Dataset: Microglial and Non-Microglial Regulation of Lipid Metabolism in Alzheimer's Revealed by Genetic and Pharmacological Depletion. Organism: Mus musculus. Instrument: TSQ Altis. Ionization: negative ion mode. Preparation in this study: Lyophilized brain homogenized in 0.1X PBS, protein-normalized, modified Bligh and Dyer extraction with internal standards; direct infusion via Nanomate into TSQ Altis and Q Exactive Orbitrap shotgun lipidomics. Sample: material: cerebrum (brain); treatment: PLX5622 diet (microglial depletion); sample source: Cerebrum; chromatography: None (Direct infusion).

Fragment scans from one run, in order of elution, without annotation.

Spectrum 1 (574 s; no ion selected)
507.001	83
523.417	122
541.583	134
550.438	904
551.604	126
564.507	999
565.356	298
566.417	120
592.755	82
647.667	145

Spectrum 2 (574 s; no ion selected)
539.327	34
541.250	41
550.471	635
551.622	223
564.411	999
565.717	183
646.504	241
647.501	25
648.691	33
674.503	24

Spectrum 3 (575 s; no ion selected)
508.169	91
550.474	767
551.493	245
564.513	999
565.604	267
653.251	88
679.476	140
697.000	21

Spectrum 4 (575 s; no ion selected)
503.333	50
505.002	118
512.503	65
513.501	79
522.413	35
550.487	758
551.490	256
553.333	34
564.474	999
565.459	75
566.750	64
594.334	31
605.500	50
607.500	54
619.584	47
646.626	168
647.689	102

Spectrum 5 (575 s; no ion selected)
550.406	415
551.717	75
556.083	20
564.495	999
565.666	310
583.338	31
592.667	26
594.625	58
603.583	41
632.432	60
646.475	256

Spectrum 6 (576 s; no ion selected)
522.417	53
523.250	90
539.673	43
550.472	667
551.249	325
551.833	24
564.400	999
565.436	372
566.417	90
580.418	136
603.250	21
606.734	74
607.751	156
646.657	57
660.257	57
665.250	35

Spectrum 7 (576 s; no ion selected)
550.577	943
551.509	390
552.562	132
564.426	999
565.497	87
592.417	23
600.250	103
618.581	81
620.667	36
646.531	300
649.584	272
658.594	40

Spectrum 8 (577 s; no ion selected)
550.514	512
551.381	203
552.343	20
556.088	59
564.457	999
565.487	360
617.342	36
618.750	56
620.667	27
648.395	243

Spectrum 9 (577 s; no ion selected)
539.425	39
550.445	641
551.608	144
564.433	999
565.394	58
612.500	23
646.518	109
647.556	127
648.418	46
665.752	84
682.334	43

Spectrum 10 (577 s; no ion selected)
530.333	23
536.242	84
550.436	467
551.252	85
564.439	999
565.319	85
566.761	27
581.501	27
592.603	46
632.584	22
633.417	32

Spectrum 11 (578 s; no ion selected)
550.457	547
551.589	40
553.500	64
564.408	999
565.517	323
575.417	79
579.589	37
592.405	68
620.673	25
633.669	27
646.622	81
648.834	35
659.584	28

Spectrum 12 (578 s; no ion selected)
536.360	230
537.253	24
539.500	30
541.417	41
550.436	485
564.467	999
565.540	367
587.333	35
601.417	28
666.583	35
